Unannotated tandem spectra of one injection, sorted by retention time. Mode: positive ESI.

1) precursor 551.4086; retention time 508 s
115.109(22); 173.152(31); 214.152(13); 231.193(18); 272.199(11); 301.723(18); 356.780(10); 539.911(51); 540.416(54); 540.915(23); 541.413(15); 542.391(52); 542.886(22); 543.385(19); 548.426(69); 548.925(71); 549.430(52); 551.406(100)

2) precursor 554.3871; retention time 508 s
174.157(13); 185.131(13); 214.150(20); 301.220(11); 308.857(11); 360.266(12); 429.273(14); 485.351(14); 542.382(17); 542.899(49); 543.388(20); 543.894(18); 549.378(13); 550.907(34); 551.405(100); 551.906(47); 552.409(27); 554.385(65)

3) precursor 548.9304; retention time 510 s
115.111(42); 117.091(21); 173.151(45); 174.157(15); 214.153(8); 231.195(14); 232.197(13); 243.177(11); 269.720(8); 289.238(9); 298.740(13); 539.914(100); 540.415(63); 540.916(22); 542.391(40); 542.889(23); 543.387(17); 548.926(89)

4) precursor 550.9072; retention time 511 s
115.112(10); 117.091(11); 173.153(22); 175.132(8); 214.156(8); 231.196(12); 233.173(12); 298.740(8); 327.763(7); 539.911(45); 540.414(45); 540.919(11); 542.386(22); 542.889(21); 543.391(6); 548.425(52); 548.928(48); 550.901(100)

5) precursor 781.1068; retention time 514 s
146.093(33); 173.152(100); 175.138(33); 175.955(51); 231.192(49); 250.193(33); 356.790(33); 369.773(36); 370.802(36); 398.891(33); 399.975(34); 588.399(36); 772.105(40); 772.511(34); 775.254(34); 776.205(33); 778.180(33); 779.489(33)

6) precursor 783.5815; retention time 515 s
101.095(10); 102.079(10); 117.091(17); 173.152(20); 175.132(14); 273.213(9); 313.201(9); 337.091(9); 547.841(9); 773.083(14); 780.191(9); 780.510(15); 780.597(98); 780.920(12); 781.097(100); 781.467(14); 781.595(46); 783.574(59)

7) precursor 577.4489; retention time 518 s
115.111(12); 117.091(10); 231.193(15); 269.716(10); 299.265(7); 301.212(8); 327.757(12); 337.093(9); 365.132(8); 531.052(7); 568.936(28); 569.434(41); 569.938(15); 570.438(8); 571.416(19); 571.914(7); 573.173(7); 577.447(100)

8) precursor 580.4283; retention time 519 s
117.089(13); 173.152(24); 175.131(8); 231.193(10); 233.171(8); 272.196(10); 299.236(9); 330.237(8); 568.933(36); 569.431(21); 569.940(16); 571.413(21); 571.907(24); 572.886(7); 577.445(52); 577.945(100); 578.445(40); 580.425(97)

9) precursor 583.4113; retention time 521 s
115.113(10); 173.152(18); 214.153(11); 243.174(10); 312.224(9); 330.237(9); 369.251(8); 428.299(8); 571.415(17); 571.921(25); 572.410(9); 572.886(10); 579.832(10); 579.925(47); 580.429(100); 580.929(65); 581.427(22); 583.404(50)

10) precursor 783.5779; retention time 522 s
115.111(12); 116.114(3); 117.090(6); 145.124(3); 173.152(14); 175.138(3); 231.195(4); 289.238(4); 365.123(3); 371.238(3); 487.314(3); 772.080(3); 773.082(3); 775.081(5); 780.595(63); 781.094(100); 781.597(42); 783.571(61)

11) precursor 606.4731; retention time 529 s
88.986(9); 115.110(16); 173.150(10); 231.190(19); 267.155(10); 271.218(10); 339.226(8); 365.132(11); 435.897(8); 472.378(8); 511.389(8); 540.409(9); 595.403(8); 597.957(33); 598.459(29); 598.959(20); 604.428(13); 606.470(100)

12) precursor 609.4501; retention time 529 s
115.111(15); 117.091(19); 173.153(21); 231.192(17); 232.194(20); 234.175(28); 249.210(14); 299.244(24); 421.898(14); 597.946(40); 598.448(43); 598.955(28); 600.432(52); 600.930(36); 606.471(55); 606.971(100); 607.467(97); 609.446(95)

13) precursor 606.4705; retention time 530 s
115.109(8); 117.089(6); 173.153(13); 175.134(5); 231.196(6); 233.177(6); 243.178(5); 298.737(5); 385.817(6); 597.385(5); 597.884(6); 597.953(26); 598.456(27); 598.955(12); 599.463(5); 600.434(7); 600.937(7); 606.470(100)

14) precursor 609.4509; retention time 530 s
115.112(14); 117.090(11); 173.151(12); 198.774(7); 269.719(19); 423.366(7); 597.950(30); 598.459(23); 598.957(11); 599.463(9); 600.431(17); 600.903(8); 600.940(8); 601.413(9); 606.469(100); 606.970(66); 607.473(44); 609.446(78)

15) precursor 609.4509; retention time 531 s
115.110(14); 117.090(9); 173.152(15); 214.156(6); 231.194(6); 233.170(5); 243.175(7); 327.762(6); 423.354(6); 597.955(20); 598.453(21); 598.958(14); 600.431(22); 600.935(9); 606.469(88); 606.969(100); 607.472(44); 609.447(91)

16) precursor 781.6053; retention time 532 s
103.074(7); 115.110(14); 117.090(33); 157.105(11); 173.152(40); 231.193(13); 233.173(13); 269.718(8); 313.207(7); 365.139(7); 772.076(8); 772.591(19); 773.078(11); 774.557(8); 775.055(9); 779.902(8); 780.089(7); 781.596(100)

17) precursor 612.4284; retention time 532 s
115.112(6); 117.091(6); 173.149(8); 231.197(5); 243.175(7); 272.197(8); 301.713(6); 347.275(7); 359.256(6); 600.428(20); 600.930(14); 601.439(5); 601.934(6); 608.944(91); 609.444(100); 609.950(92); 610.448(27); 612.426(38)

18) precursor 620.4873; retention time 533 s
107.964(9); 115.109(11); 117.092(9); 173.151(13); 250.209(9); 330.231(9); 381.887(10); 402.796(9); 404.981(9); 533.841(8); 585.331(8); 598.460(12); 599.038(8); 611.962(12); 617.403(18); 617.438(19); 618.954(9); 620.480(100)

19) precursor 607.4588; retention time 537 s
115.111(49); 117.087(32); 173.153(100); 174.155(26); 175.133(37); 185.130(27); 203.163(21); 214.156(70); 231.194(38); 233.170(24); 243.176(28); 269.718(25); 270.217(19); 272.195(27); 289.236(35); 298.740(27); 347.277(27); 356.775(20)

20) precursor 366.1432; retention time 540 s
163.031(81); 182.894(100); 198.967(70); 243.096(81); 300.042(81); 303.136(70)

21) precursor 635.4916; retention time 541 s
107.967(4); 115.110(10); 117.092(4); 173.155(10); 174.161(4); 270.223(5); 283.170(4); 299.729(5); 329.873(4); 357.294(4); 514.879(6); 620.589(4); 626.971(16); 627.466(13); 627.984(5); 629.456(6); 632.658(4); 635.487(100)

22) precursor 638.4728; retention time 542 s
115.112(8); 173.155(15); 174.157(5); 231.195(9); 233.175(8); 269.719(6); 270.218(5); 298.736(6); 359.259(5); 626.971(10); 627.475(9); 627.968(7); 628.486(7); 629.951(5); 635.490(100); 635.991(76); 636.491(45); 638.466(65)

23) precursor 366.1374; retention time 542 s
195.180(16); 201.167(15); 232.162(17); 243.096(13); 346.176(18); 366.137(100)

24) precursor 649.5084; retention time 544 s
173.152(10); 249.209(8); 278.971(8); 337.102(26); 338.100(9); 347.274(10); 365.144(8); 422.070(8); 535.412(9); 626.975(9); 627.971(9); 640.994(13); 641.486(20); 645.953(10); 646.450(16); 646.956(15); 647.443(8); 649.501(100)

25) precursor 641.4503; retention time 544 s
115.111(3); 117.089(3); 173.152(5); 174.155(3); 185.133(4); 231.192(3); 272.190(6); 272.695(5); 283.265(4); 371.242(5); 546.385(3); 629.459(6); 629.957(6); 637.966(100); 638.466(89); 638.967(35); 639.468(22); 641.447(13)

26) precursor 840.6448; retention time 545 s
135.114(5); 173.160(5); 227.199(98); 228.199(18); 243.943(5); 292.218(5); 294.882(5); 321.275(5); 405.882(5); 464.987(5); 503.962(5); 623.098(5); 640.421(5); 808.377(5); 821.534(6); 837.695(6); 838.678(5); 840.636(100)

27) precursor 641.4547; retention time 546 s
115.110(7); 173.151(8); 174.159(4); 214.151(3); 231.193(4); 243.165(3); 330.242(3); 371.238(4); 387.263(3); 446.315(3); 629.454(5); 629.951(7); 630.960(4); 637.966(96); 638.466(100); 638.968(49); 639.469(17); 641.446(26)

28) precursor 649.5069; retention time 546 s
173.153(10); 205.054(8); 328.766(8); 337.099(34); 338.105(8); 363.825(9); 484.357(8); 533.606(8); 626.980(12); 629.477(8); 641.001(15); 641.496(10); 645.952(23); 646.450(17); 646.944(25); 647.449(20); 647.871(11); 649.502(100)

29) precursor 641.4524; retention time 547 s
173.150(3); 185.133(3); 214.149(3); 231.196(3); 272.190(2); 289.242(3); 330.246(2); 388.278(3); 505.330(3); 629.450(5); 629.953(4); 637.487(3); 637.888(3); 637.967(100); 638.469(83); 638.969(52); 639.470(16); 641.446(26)

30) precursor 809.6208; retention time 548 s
108.080(37); 115.110(34); 133.081(38); 173.156(100); 175.131(34); 227.191(32); 277.914(32); 298.755(35); 302.831(35); 368.309(35); 391.798(32); 482.373(40); 487.333(49); 801.103(41); 801.490(38); 801.661(40); 806.332(35); 807.637(43)

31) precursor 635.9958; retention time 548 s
115.109(11); 117.089(8); 173.152(22); 175.132(8); 231.194(8); 233.173(6); 269.718(3); 298.735(6); 327.753(4); 330.235(3); 371.239(3); 626.975(24); 627.475(25); 627.978(10); 628.486(7); 629.452(7); 629.953(5); 635.990(100)

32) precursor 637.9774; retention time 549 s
115.111(11); 173.152(22); 174.154(7); 175.130(7); 214.153(4); 233.176(9); 269.718(6); 270.219(6); 289.233(5); 301.213(7); 626.977(16); 627.474(18); 627.978(9); 628.484(6); 629.451(7); 629.948(5); 635.489(100); 635.990(89)

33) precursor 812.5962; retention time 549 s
115.110(19); 117.089(10); 173.150(35); 214.161(8); 231.196(20); 233.176(7); 365.134(9); 387.268(10); 418.316(8); 603.434(7); 765.502(7); 803.703(8); 809.513(7); 809.614(89); 810.110(100); 810.613(64); 810.974(8); 812.590(91)

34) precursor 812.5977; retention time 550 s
115.110(15); 117.090(10); 173.154(21); 175.132(10); 214.149(7); 298.746(7); 337.102(9); 365.130(10); 385.813(7); 503.359(7); 543.998(9); 808.190(8); 809.511(8); 809.615(92); 810.116(100); 810.615(45); 810.977(8); 812.595(79)

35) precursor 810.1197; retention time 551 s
115.109(20); 117.088(7); 173.153(34); 174.157(7); 175.131(10); 197.110(4); 231.191(15); 233.175(8); 269.254(6); 270.217(5); 272.195(5); 407.299(7); 801.595(5); 802.613(6); 804.808(5); 807.597(10); 807.812(4); 810.115(100)

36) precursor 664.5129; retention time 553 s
101.099(4); 115.108(8); 173.151(5); 231.202(7); 233.178(4); 283.259(5); 290.223(4); 365.133(5); 454.773(4); 511.375(3); 627.552(4); 647.061(3); 655.995(10); 656.479(6); 657.002(6); 657.512(6); 662.496(4); 664.506(100)

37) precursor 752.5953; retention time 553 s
95.086(4); 174.155(4); 184.916(4); 194.140(5); 225.186(4); 227.199(100); 228.205(15); 229.209(8); 230.208(4); 301.898(4); 313.208(5); 346.796(4); 349.241(4); 365.138(6); 598.443(4); 749.517(4); 750.521(4); 752.585(42)

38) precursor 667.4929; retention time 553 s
117.091(12); 133.087(9); 166.086(11); 173.151(13); 214.155(9); 233.166(16); 289.235(13); 298.731(13); 311.287(12); 371.244(15); 655.994(14); 656.494(28); 658.472(20); 662.808(9); 664.507(100); 665.009(88); 665.512(74); 667.490(91)

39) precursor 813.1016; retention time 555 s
115.112(15); 117.090(15); 173.151(24); 174.156(5); 175.132(8); 231.192(6); 233.175(13); 273.200(5); 289.233(4); 543.384(4); 803.578(6); 809.612(55); 809.888(5); 810.115(100); 810.242(4); 810.617(63); 811.115(31); 813.094(42)

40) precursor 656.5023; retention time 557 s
115.075(13); 115.110(25); 173.152(32); 175.130(26); 204.161(13); 214.149(15); 231.194(35); 243.172(17); 269.715(27); 298.739(29); 299.235(16); 301.217(16); 327.754(15); 330.238(15); 359.757(17); 405.326(14); 654.626(13); 656.496(100)

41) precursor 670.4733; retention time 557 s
115.112(4); 117.090(3); 173.153(11); 233.171(3); 311.293(4); 313.191(3); 429.287(3); 447.290(3); 621.414(3); 658.474(6); 658.975(8); 659.480(4); 666.987(66); 667.489(100); 667.987(66); 668.487(35); 668.617(4); 670.468(34)

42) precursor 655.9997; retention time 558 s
115.112(19); 117.091(14); 173.153(52); 175.132(13); 214.157(13); 231.195(14); 233.175(19); 241.202(12); 243.181(11); 269.718(18); 272.194(12); 289.240(20); 298.741(12); 301.220(16); 327.758(14); 347.275(12); 503.365(11); 655.997(100)

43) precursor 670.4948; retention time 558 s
115.112(39); 173.153(55); 185.133(19); 214.155(100); 231.197(34); 243.176(82); 244.180(17); 272.199(56); 272.699(24); 289.234(18); 301.216(17); 658.476(17); 658.985(26); 666.990(77); 667.490(94); 667.991(49); 668.489(37); 670.493(84)

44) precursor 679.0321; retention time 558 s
115.110(13); 173.150(8); 175.130(7); 280.268(11); 308.302(9); 326.755(7); 337.108(35); 338.110(12); 365.131(55); 366.140(9); 552.342(8); 670.500(9); 674.976(8); 675.475(23); 675.979(19); 677.451(11); 677.515(11); 679.029(100)

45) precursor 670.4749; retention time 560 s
115.111(3); 173.154(8); 185.132(2); 214.153(3); 231.192(2); 243.177(3); 272.200(3); 283.267(2); 301.220(3); 429.282(2); 658.979(7); 659.472(3); 666.986(75); 667.489(100); 667.989(41); 668.490(17); 670.470(23)

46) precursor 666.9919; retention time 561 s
115.111(5); 117.089(3); 173.152(19); 174.157(3); 231.195(6); 233.173(4); 269.718(4); 272.190(3); 289.238(3); 298.737(3); 327.761(4); 655.995(10); 656.499(10); 657.005(3); 659.473(3); 664.511(100); 665.011(86); 666.989(89)

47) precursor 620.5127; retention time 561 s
123.944(6); 147.119(7); 227.200(100); 228.201(25); 229.204(6); 287.867(7); 298.739(7); 308.966(7); 359.271(7); 365.137(10); 366.127(7); 407.293(6); 408.888(6); 599.875(8); 603.486(5); 618.277(5); 620.506(49)

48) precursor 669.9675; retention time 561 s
115.110(6); 173.153(5); 214.159(4); 243.179(5); 272.195(5); 301.221(4); 311.287(3); 312.287(3); 370.262(3); 487.332(4); 503.351(3); 658.471(5); 658.974(3); 666.514(3); 666.988(100); 667.490(100); 667.992(39); 669.967(39)

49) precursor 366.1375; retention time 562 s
129.987(11); 243.097(9); 364.056(10); 366.136(100)

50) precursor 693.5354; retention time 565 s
115.110(9); 116.121(5); 117.088(16); 173.150(9); 211.979(5); 232.204(7); 241.203(6); 309.203(5); 329.084(5); 430.295(6); 580.412(5); 584.937(5); 659.165(6); 685.016(9); 685.519(6); 691.442(6); 691.497(7); 693.530(100)

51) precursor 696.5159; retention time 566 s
115.109(9); 117.092(9); 147.117(6); 173.154(23); 176.140(6); 231.198(8); 251.182(5); 269.716(11); 280.258(5); 336.774(5); 602.425(6); 685.523(12); 687.494(8); 692.239(6); 693.531(100); 694.034(58); 694.530(41); 696.512(50)

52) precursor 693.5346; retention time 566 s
115.111(7); 117.088(3); 173.151(6); 175.133(7); 176.137(3); 231.195(4); 232.198(3); 233.175(5); 273.213(3); 309.288(3); 569.921(3); 682.854(2); 685.014(9); 685.513(6); 686.535(4); 691.222(3); 691.508(3); 693.531(100)

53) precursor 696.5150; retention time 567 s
115.112(9); 173.152(12); 231.192(9); 232.189(5); 233.171(11); 272.700(4); 306.322(4); 347.277(7); 516.179(5); 580.401(4); 685.026(7); 685.502(14); 686.018(5); 693.529(100); 693.687(5); 694.030(68); 694.535(56); 696.512(54)

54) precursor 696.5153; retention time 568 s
115.111(6); 117.090(3); 173.152(11); 175.132(6); 231.195(3); 269.719(4); 291.217(4); 299.238(3); 327.755(3); 405.322(3); 685.022(14); 685.514(11); 686.022(5); 687.489(3); 693.529(100); 694.033(89); 694.535(39); 696.508(80)

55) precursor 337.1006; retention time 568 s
107.963(11); 133.084(7); 151.095(7); 243.226(7); 335.183(5); 337.103(100)

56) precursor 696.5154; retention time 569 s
115.110(5); 117.090(7); 173.152(13); 174.154(3); 175.130(4); 231.195(3); 233.174(3); 269.716(3); 289.239(3); 299.237(3); 685.014(8); 685.520(12); 686.026(4); 686.520(3); 693.533(68); 694.036(100); 694.538(36); 696.511(62)

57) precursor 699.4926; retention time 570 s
115.112(5); 173.154(7); 185.136(2); 214.156(2); 231.193(2); 272.189(4); 311.217(3); 387.270(2); 543.398(4); 687.501(4); 687.995(6); 688.494(3); 696.010(69); 696.438(3); 696.511(100); 697.013(65); 697.515(24); 699.488(22)

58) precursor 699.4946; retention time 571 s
115.112(8); 117.093(2); 173.153(9); 174.154(3); 214.153(2); 243.176(2); 289.235(2); 387.270(2); 445.301(3); 621.422(2); 687.495(2); 687.997(5); 696.010(75); 696.510(100); 697.012(55); 697.513(22); 697.699(2); 699.488(21)

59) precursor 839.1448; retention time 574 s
117.084(13); 137.102(13); 157.122(13); 174.153(13); 231.197(20); 233.167(29); 255.161(14); 289.232(18); 353.800(14); 505.852(13); 570.377(15); 579.362(13); 621.724(13); 816.555(14); 828.713(13); 830.144(19); 836.285(17); 839.136(100)

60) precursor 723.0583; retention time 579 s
175.131(11); 214.149(8); 233.175(12); 269.714(8); 327.761(10); 328.265(9); 475.759(8); 556.751(10); 622.453(8); 715.041(11); 716.850(8); 719.537(10); 720.282(12); 720.558(12); 720.960(8); 721.319(30); 721.539(10); 723.051(100)

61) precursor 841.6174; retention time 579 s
99.078(5); 101.095(5); 115.110(17); 116.111(5); 117.091(16); 173.152(18); 175.132(11); 185.136(8); 214.155(5); 231.197(10); 233.172(7); 347.282(5); 369.269(5); 834.555(5); 838.636(42); 839.138(100); 839.635(28); 841.613(53)

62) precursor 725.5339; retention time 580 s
115.113(7); 117.090(10); 173.153(15); 231.198(6); 233.172(14); 337.100(8); 430.298(5); 486.347(8); 714.034(7); 714.536(5); 715.038(8); 721.307(6); 722.548(100); 722.648(6); 723.054(94); 723.451(5); 723.551(37); 725.528(52)

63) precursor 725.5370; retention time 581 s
101.099(4); 115.075(4); 115.112(16); 117.090(13); 118.096(4); 159.139(4); 173.153(15); 175.136(5); 233.171(6); 298.739(4); 371.242(4); 714.037(4); 714.544(5); 715.031(9); 722.553(92); 723.054(100); 723.556(58); 725.531(82)

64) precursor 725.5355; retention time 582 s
115.074(3); 115.110(7); 117.090(7); 173.153(19); 175.130(5); 231.195(5); 233.171(4); 243.177(3); 685.443(3); 714.041(3); 714.534(5); 715.055(6); 722.056(3); 722.438(3); 722.551(100); 723.053(93); 723.555(45); 725.531(72)

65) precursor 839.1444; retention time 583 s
115.112(8); 117.091(6); 173.152(22); 174.159(4); 175.133(6); 231.193(6); 233.172(6); 291.212(4); 337.106(3); 349.255(4); 473.152(3); 485.335(3); 503.320(3); 603.406(3); 830.125(4); 830.624(4); 837.624(3); 839.142(100)

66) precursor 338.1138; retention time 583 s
107.963(100); 155.088(100); 212.199(91)

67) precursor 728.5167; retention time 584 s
115.112(9); 173.153(7); 231.192(5); 243.183(3); 255.145(3); 272.195(3); 371.242(6); 427.315(4); 717.015(4); 717.516(5); 718.008(4); 724.554(3); 725.029(73); 725.530(100); 725.944(4); 726.033(54); 726.531(26); 728.513(32)

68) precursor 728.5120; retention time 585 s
115.112(5); 173.151(8); 174.155(4); 214.153(4); 231.195(7); 243.173(4); 272.195(3); 337.107(4); 347.273(3); 388.281(5); 543.388(4); 717.017(3); 724.559(5); 725.027(85); 725.530(100); 726.029(65); 726.535(28); 728.508(32)

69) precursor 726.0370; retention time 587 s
115.111(4); 117.090(11); 173.153(18); 175.133(4); 231.194(5); 233.178(4); 269.719(3); 289.236(4); 427.303(3); 714.047(9); 714.535(7); 715.034(4); 716.505(4); 722.551(49); 723.053(100); 723.555(47); 724.052(15); 726.032(39)

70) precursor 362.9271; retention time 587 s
106.042(35); 107.970(62); 129.992(23); 158.961(51); 163.074(100); 164.078(38); 209.114(26); 226.959(25); 242.848(43); 243.100(23); 361.201(27)

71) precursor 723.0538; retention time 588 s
101.097(2); 115.071(3); 115.110(15); 117.090(6); 173.153(18); 175.132(3); 231.195(3); 233.172(3); 289.239(2); 369.258(2); 714.034(8); 714.538(9); 715.539(2); 716.519(2); 717.007(3); 718.516(2); 720.867(2); 723.050(100)

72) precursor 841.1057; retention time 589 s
115.110(18); 117.089(24); 118.091(7); 173.152(26); 175.133(11); 231.191(9); 250.901(6); 291.215(7); 299.255(5); 371.234(6); 429.290(5); 543.378(5); 734.518(4); 831.708(5); 838.634(100); 839.136(97); 839.447(6); 841.115(73)

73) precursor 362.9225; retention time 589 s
105.031(34); 107.965(34); 124.935(33); 151.098(38); 158.967(76); 163.073(100); 164.080(41); 192.945(50); 226.950(97); 267.274(41); 277.872(33); 360.179(28); 361.198(24)

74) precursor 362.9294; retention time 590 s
90.977(20); 105.032(47); 117.069(19); 123.082(21); 158.967(20); 163.072(100); 164.077(55); 179.091(27); 226.951(66); 303.985(22); 344.151(19); 347.273(15)

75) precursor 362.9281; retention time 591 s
105.032(78); 158.963(46); 163.075(100); 164.074(24); 185.886(26); 192.941(20); 226.952(85); 243.094(43)

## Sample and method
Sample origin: Homo sapiens
Instrument: maXis
Preparation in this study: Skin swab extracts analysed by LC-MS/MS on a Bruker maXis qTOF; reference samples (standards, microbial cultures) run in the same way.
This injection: material: skin swab
Dataset: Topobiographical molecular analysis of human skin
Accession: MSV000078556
